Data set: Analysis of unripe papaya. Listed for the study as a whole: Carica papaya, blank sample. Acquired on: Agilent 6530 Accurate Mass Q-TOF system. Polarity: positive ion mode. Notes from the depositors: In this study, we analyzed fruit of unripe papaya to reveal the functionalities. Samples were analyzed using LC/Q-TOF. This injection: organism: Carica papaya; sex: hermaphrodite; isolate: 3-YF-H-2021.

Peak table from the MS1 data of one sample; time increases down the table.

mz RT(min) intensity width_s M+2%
113.963 16.79 1.6e3 22 -
432.278 16.80 1.4e3 5 -
182.981 16.82 1.4e3 4 -
109.944 16.83 1.2e3 16 -
182.982 16.87 1.4e3 1 -
175.976 16.89 2.2e3 64 -
328.713 16.92 1.4e3 4 -
122.054 16.93 2.5e3 20 -
128.952 16.93 1.9e3 26 -
182.981 16.95 1.7e3 7 -
177.056 16.95 1.4e3 3 -
506.257 16.96 2.2e3 3 -
158.001 16.97 2.6e3 53 -
193.144 16.97 1.4e3 8 -
177.054 16.97 1.3e3 5 -
194.083 16.97 1.3e3 5 -
506.262 16.98 1.9e3 4 -
450.138 16.98 1.1e3 4 -
150.047 17.00 1.5e3 7 -
136.075 17.02 1.6e3 5 -
182.979 17.06 1.8e3 5 -
150.045 17.07 1.6e3 8 -
111.984 17.08 1.6e3 13 -
131.930 17.09 1.3e3 20 -
157.965 17.11 1.5e3 77 -
476.306 17.11 1.1e3 3 -
99.926 17.16 1.3e3 36 -
847.111 17.19 1.7e3 6 -
779.198 17.19 2.4e3 5 -
182.980 17.19 1.6e3 6 -
419.253 17.20 1.6e3 5 -
465.101 17.21 2.6e3 5 -
230.101 17.21 1.7e3 4 -
182.980 17.21 1.3e3 3 -
418.134 17.22 1.2e3 3 -
811.134 17.24 1.4e3 5 -
256.189 17.27 1.5e3 8 -
532.345 17.28 2.7e3 6 -
122.053 17.30 2.4e3 20 -
238.176 17.30 1.5e3 9 -
267.179 17.30 1.5e3 4 -
112.959 17.31 1.2e3 3 -
88.932 17.32 1.2e3 12 -
247.183 17.33 1.3e3 3 -
246.680 17.36 2.9e3 9 -
124.963 17.36 1.1e3 49 -
182.978 17.36 1.5e3 5 -
128.952 17.38 2.0e3 35 -
103.956 17.40 1.2e3 10 -
318.094 17.47 1.4e3 5 -
109.944 17.48 1.3e3 39 -
113.964 17.48 1.2e3 1 -
492.351 17.51 1.4e3 6 -
282.208 17.52 1.3e3 2 -
182.981 17.53 1.4e3 8 -
130.967 17.54 1.2e3 14 -
237.676 17.57 1.3e3 2 -
473.336 17.59 1.5e3 6 -
924.014 17.60 3.0e3 20 -
294.188 17.60 1.6e3 2 -
131.930 17.61 1.4e3 22 -
112.957 17.61 1.2e3 13 -
186.958 17.62 1.1e3 3 -
294.190 17.63 1.5e3 4 -
355.259 17.65 2.6e3 4 -
493.363 17.65 2.0e3 8 -
248.188 17.67 1.8e3 5 -
280.191 17.68 1.4e3 3 -
246.175 17.68 1.2e3 2 -
267.183 17.69 2.6e3 5 -
248.188 17.71 1.2e3 3 -
236.164 17.72 2.7e3 5 -
122.054 17.72 2.6e3 20 -
182.981 17.73 1.6e3 9 -
122.095 17.73 1.7e3 7 -
408.298 17.73 1.7e3 9 -
674.168 17.73 1.5e3 8 -
256.190 17.74 2.9e3 8 -
267.181 17.74 1.2e3 2 -
380.279 17.74 2.8e3 6 -
478.361 17.74 2.2e3 8 -
244.180 17.74 1.7e3 4 -
124.112 17.75 2.0e3 7 -
192.174 17.75 1.9e3 4 -
210.183 17.75 1.6e3 4 -
110.096 17.76 1.5e3 5 -
240.186 17.77 1.5e3 2 -
108.081 17.78 2.1e3 8 -
131.930 17.79 1.4e3 17 -
151.042 17.79 1.3e3 14 -
221.176 17.81 1.3e3 3 -
133.013 17.81 1.2e3 8 -
121.138 17.83 1.3e3 4 -
130.966 17.84 1.2e3 12 -
122.054 17.86 2.2e3 13 -
182.981 17.87 1.7e3 3 -
244.182 17.88 1.3e3 5 -
374.144 17.94 1.8e3 4 -
182.978 17.94 1.3e3 3 -
207.086 17.95 1.2e3 13 -
